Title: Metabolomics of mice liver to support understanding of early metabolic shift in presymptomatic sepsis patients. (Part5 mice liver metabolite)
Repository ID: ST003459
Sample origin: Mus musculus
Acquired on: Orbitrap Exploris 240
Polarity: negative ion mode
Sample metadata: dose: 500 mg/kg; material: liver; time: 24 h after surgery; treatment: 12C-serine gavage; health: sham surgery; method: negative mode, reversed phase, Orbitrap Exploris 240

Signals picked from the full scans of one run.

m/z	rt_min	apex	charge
354.021	6.17	1.2e5	-
552.782	6.17	1.2e5	2
558.236	6.17	9.2e4	-
145.051	6.17	9.0e4	-
357.025	6.17	7.7e4	-
112.989	6.17	7.5e4	-
372.214	6.17	7.3e4	-
328.073	6.17	6.2e4	-
318.167	6.17	6.0e4	-
365.131	6.17	5.8e4	-
607.394	6.17	4.5e4	-
334.977	6.18	2.1e5	-
324.948	6.18	1.3e5	-
402.149	6.18	1.3e5	-
519.135	6.18	1.2e5	-
858.899	6.18	1.0e5	2
380.983	6.18	8.8e4	-
258.042	6.18	7.8e4	-
360.925	6.18	7.7e4	-
326.029	6.18	7.1e4	-
586.357	6.18	5.3e4	-
335.985	6.18	5.0e4	-
142.051	6.19	2.8e5	-
148.044	6.19	2.5e5	-
359.974	6.19	2.3e5	-
381.116	6.19	1.9e5	-
315.927	6.19	1.5e5	-
279.951	6.19	1.4e5	-
289.980	6.19	1.3e5	-
361.970	6.19	1.3e5	-
335.034	6.19	1.2e5	-
303.096	6.19	1.0e5	-
317.924	6.19	9.3e4	-
370.953	6.19	8.5e4	-
234.061	6.19	8.1e4	-
304.047	6.19	7.9e4	-
761.432	6.19	7.9e4	-
509.212	6.19	7.3e4	-
318.982	6.19	6.9e4	-
117.056	6.19	6.1e4	-
325.956	6.19	6.1e4	-
334.026	6.19	5.7e4	-
275.032	6.19	5.0e4	-
338.933	6.19	4.5e4	-
364.036	6.21	2.8e5	1
354.007	6.21	2.4e5	-
379.112	6.21	2.2e5	-
389.984	6.21	9.9e4	-
325.005	6.21	9.7e4	-
360.981	6.21	8.0e4	-
333.107	6.21	6.4e4	-
356.004	6.21	5.7e4	-
740.411	6.22	1.6e5	-
446.168	6.22	1.2e5	-
272.162	6.22	9.5e4	-
568.260	6.22	6.7e4	-
389.223	6.22	6.5e4	-
392.183	6.22	6.3e4	-
423.202	6.22	5.0e4	-
371.230	6.22	4.8e4	-
388.173	6.23	1.2e5	-
149.887	6.23	9.3e4	-
501.218	6.23	7.3e4	-
814.458	6.23	6.8e4	-
205.840	6.23	5.8e4	-
436.134	6.24	3.5e5	1
358.117	6.24	3.2e5	-
217.866	6.24	1.6e5	-
650.856	6.24	1.2e5	2
373.209	6.24	1.2e5	-
385.137	6.24	9.2e4	-
207.837	6.24	7.0e4	-
362.175	6.24	6.2e4	-
406.050	6.25	3.1e5	-
400.134	6.25	2.4e5	-
396.021	6.25	2.3e5	-
322.118	6.25	2.2e5	-
757.437	6.25	2.2e5	1
791.958	6.25	1.4e5	2
330.167	6.25	1.4e5	-
341.183	6.25	1.0e5	-
385.993	6.25	9.3e4	-
360.114	6.25	9.3e4	-
254.115	6.25	8.2e4	-
387.990	6.25	7.2e4	-
324.114	6.25	6.7e4	-
444.197	6.26	3.3e5	1
366.180	6.26	2.8e5	1
713.351	6.26	1.5e5	2
375.121	6.26	1.3e5	-
309.109	6.26	1.2e5	-
315.096	6.26	1.1e5	-
393.200	6.26	8.3e4	-
275.104	6.26	8.3e4	-
376.209	6.26	7.1e4	-
347.033	6.26	6.7e4	-
407.107	6.26	6.0e4	-
330.203	6.26	5.4e4	-
382.002	6.26	4.6e4	-
635.342	6.27	1.5e5	1
706.390	6.27	1.3e5	-
759.890	6.27	1.2e5	2
480.190	6.27	1.1e5	-
407.157	6.27	1.0e5	-
381.109	6.28	3.0e5	-
286.087	6.28	2.2e5	1
318.113	6.28	1.2e5	-
429.235	6.28	8.0e4	-
360.178	6.28	8.0e4	-
301.081	6.28	7.3e4	-
323.125	6.28	6.4e4	-
164.072	6.28	5.9e4	-
379.023	6.28	4.7e4	-
338.149	6.29	3.2e5	-
599.228	6.29	2.1e5	-
348.178	6.29	1.2e5	-
365.168	6.29	1.2e5	-
601.225	6.29	9.1e4	-
301.914	6.29	8.4e4	-
245.012	6.29	7.4e4	-
677.244	6.29	7.2e4	-
563.252	6.29	6.2e4	-
549.284	6.29	5.7e4	-
532.336	6.31	3.1e5	-
311.943	6.31	2.0e5	-
509.213	6.31	1.4e5	-
372.214	6.31	1.3e5	-
358.198	6.31	7.6e4	-
587.230	6.31	5.6e4	-
387.139	6.31	4.6e4	-
530.356	6.32	3.6e5	-
346.198	6.32	2.9e5	-
336.170	6.32	2.0e5	-
414.186	6.32	1.4e5	-
789.317	6.32	1.3e5	-
733.346	6.32	1.1e5	-
857.511	6.32	7.2e4	-
338.167	6.32	7.2e4	-
450.095	6.32	6.3e4	-
718.358	6.32	6.1e4	-
542.245	6.32	5.5e4	-
158.082	6.32	5.0e4	-
297.143	6.33	3.6e5	-
343.148	6.33	3.5e5	-
319.052	6.33	3.2e5	1
328.073	6.33	2.7e5	-
356.017	6.33	2.3e5	-
355.028	6.33	2.1e5	1
513.238	6.33	1.9e5	-
365.130	6.33	1.8e5	-
512.230	6.33	1.7e5	-
370.084	6.33	1.5e5	1
230.153	6.33	1.5e5	-
397.068	6.33	1.5e5	-
475.011	6.33	1.4e5	-
345.125	6.33	1.3e5	-
220.065	6.33	1.2e5	-
387.056	6.33	1.2e5	-
671.385	6.33	1.1e5	-
442.066	6.33	1.0e5	-
764.925	6.33	1.0e5	-
362.054	6.33	1.0e5	-
185.166	6.33	9.6e4	-
318.044	6.33	9.5e4	-
357.251	6.33	9.3e4	-
314.133	6.33	8.8e4	-
265.133	6.33	8.0e4	-
358.084	6.33	7.5e4	-
515.237	6.33	7.5e4	-
415.220	6.33	7.4e4	-
359.114	6.33	7.3e4	-
333.076	6.33	7.3e4	-
378.034	6.33	6.1e4	-
465.056	6.33	6.0e4	-
377.026	6.33	5.7e4	-
342.058	6.33	5.5e4	-
433.044	6.33	5.3e4	-
432.037	6.33	5.3e4	-
542.999	6.33	5.1e4	-
407.194	6.34	2.5e5	-
748.869	6.34	2.0e5	2
390.167	6.34	1.4e5	-
267.081	6.34	1.4e5	-
438.073	6.34	6.4e4	-
316.151	6.34	5.9e4	-
468.319	6.34	5.7e4	-
320.162	6.34	5.5e4	-
487.203	6.34	5.0e4	-
560.367	6.34	4.9e4	-
366.180	6.35	8.6e4	-
388.162	6.35	7.5e4	-
687.312	6.35	7.3e4	-
502.156	6.35	6.5e4	-
290.115	6.36	3.6e5	-
121.029	6.36	1.0e5	-
910.465	6.36	1.0e5	1
639.362	6.36	9.1e4	-
539.207	6.36	6.4e4	-
119.908	6.36	6.1e4	-
724.880	6.36	4.7e4	-
